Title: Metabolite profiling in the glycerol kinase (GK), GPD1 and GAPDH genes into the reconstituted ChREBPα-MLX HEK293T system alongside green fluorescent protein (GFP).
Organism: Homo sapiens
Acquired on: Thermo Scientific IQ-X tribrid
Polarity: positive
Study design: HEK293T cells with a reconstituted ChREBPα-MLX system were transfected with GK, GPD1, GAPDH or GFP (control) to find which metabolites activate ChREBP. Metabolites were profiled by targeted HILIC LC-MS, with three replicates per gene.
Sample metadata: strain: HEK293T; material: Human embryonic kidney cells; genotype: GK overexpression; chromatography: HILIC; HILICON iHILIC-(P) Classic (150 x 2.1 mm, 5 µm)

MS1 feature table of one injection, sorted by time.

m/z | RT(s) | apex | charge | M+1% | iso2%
308.092 | 349 | 1.1e5 | - | - | -
304.133 | 349 | 1.0e5 | - | - | -
146.081 | 349 | 9.1e4 | - | - | -
158.154 | 349 | 8.9e4 | - | - | -
551.063 | 349 | 7.6e4 | - | - | -
391.055 | 349 | 7.6e4 | - | - | -
158.058 | 349 | 6.3e4 | - | - | -
82.053 | 349 | 6.1e4 | - | - | -
266.139 | 349 | 5.9e4 | - | - | -
289.042 | 349 | 5.5e4 | - | - | -
257.150 | 349 | 5.2e4 | - | - | -
133.080 | 349 | 4.4e4 | - | - | -
79.007 | 349 | 4.2e4 | - | - | -
737.992 | 349 | 4.2e4 | - | - | -
344.183 | 349 | 3.8e4 | - | - | -
96.044 | 349 | 3.7e4 | - | - | -
730.003 | 349 | 3.6e4 | - | - | -
71.037 | 349 | 3.6e4 | - | - | -
274.076 | 350 | 5.4e5 | - | - | -
179.041 | 350 | 4.9e5 | - | - | -
721.056 | 350 | 1.4e5 | - | - | -
342.045 | 350 | 1.1e5 | - | - | -
733.998 | 350 | 9.1e4 | - | - | -
371.317 | 350 | 8.7e4 | - | - | -
735.994 | 350 | 8.1e4 | - | - | -
88.064 | 350 | 7.2e4 | - | - | -
241.082 | 350 | 7.1e4 | - | - | -
450.049 | 350 | 6.3e4 | - | - | -
123.079 | 350 | 5.7e4 | - | - | -
176.092 | 350 | 4.8e4 | - | - | -
395.049 | 350 | 4.7e4 | - | - | -
116.144 | 350 | 3.8e4 | - | - | -
145.986 | 350 | 3.7e4 | - | - | -
348.070 | 350 | 3.7e4 | - | - | -
155.011 | 352 | 5.7e5 | - | - | -
177.044 | 352 | 4.7e5 | - | - | -
141.066 | 352 | 3.8e5 | 1 | 8 | -
261.091 | 352 | 3.6e5 | - | - | -
102.128 | 352 | 3.4e5 | - | - | -
184.074 | 352 | 3.0e5 | - | - | -
